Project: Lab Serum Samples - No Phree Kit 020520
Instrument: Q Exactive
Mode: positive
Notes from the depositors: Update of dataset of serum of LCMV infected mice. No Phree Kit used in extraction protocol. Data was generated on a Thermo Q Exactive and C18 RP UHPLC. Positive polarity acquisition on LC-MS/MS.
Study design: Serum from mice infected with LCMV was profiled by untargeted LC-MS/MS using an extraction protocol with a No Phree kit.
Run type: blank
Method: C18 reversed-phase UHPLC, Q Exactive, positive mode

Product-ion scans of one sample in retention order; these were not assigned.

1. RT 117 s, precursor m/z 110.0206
67.936	4
68.944	7
69.935	2
72.938	4
78.000	11
81.071	4
86.007	3
87.005	100
88.005	16
90.949	3
96.010	10
97.010	8
105.004	3

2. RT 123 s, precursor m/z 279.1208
55.960	5
80.949	13
84.960	11
149.024	25
169.826	7
191.105	12
219.058	10
221.115	11
279.121	100

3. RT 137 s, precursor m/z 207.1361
84.960	16
102.971	3
115.965	100
116.973	5
124.087	2
125.987	3
133.975	36
143.997	4
148.087	3
156.991	4
165.114	6
165.991	6
184.002	12
207.138	5

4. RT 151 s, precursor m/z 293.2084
95.086	8
151.972	5
293.208	100

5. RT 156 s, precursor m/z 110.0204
67.055	3
72.938	3
78.000	11
86.007	3
87.005	100
88.005	15
96.010	13
97.010	10

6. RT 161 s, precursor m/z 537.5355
90.026	3
90.987	4
226.271	4
281.295	32
282.279	100
283.284	13
299.306	19
343.013	4

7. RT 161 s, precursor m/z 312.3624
60.082	5
67.055	4
69.071	11
83.086	7
95.086	9
95.875	4
97.102	5
109.102	7
137.133	6
148.172	4
181.085	6
190.884	4
200.918	4
312.363	100

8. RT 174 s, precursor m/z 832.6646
57.071	4
66.898	3
86.097	33
95.086	4
125.000	6
146.982	49
150.818	3
164.804	3
184.074	100
227.023	3
354.709	3
563.561	3
649.517	10
832.654	10

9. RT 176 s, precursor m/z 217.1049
81.895	6
175.098	18
176.093	8
194.018	9
205.987	8
217.104	100

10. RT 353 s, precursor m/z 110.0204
72.938	3
78.000	10
86.007	2
87.005	100
88.005	28
90.948	3
96.010	11
97.010	17

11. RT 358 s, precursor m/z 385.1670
140.985	41
143.000	22
155.001	28
157.016	23
167.001	20
169.016	26
170.995	20
174.990	48
184.073	66
189.006	100
211.025	23
215.021	23
264.270	31
385.168	81

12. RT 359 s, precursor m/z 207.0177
115.964	100
116.973	6
133.975	32
156.991	4
165.991	7
184.002	12
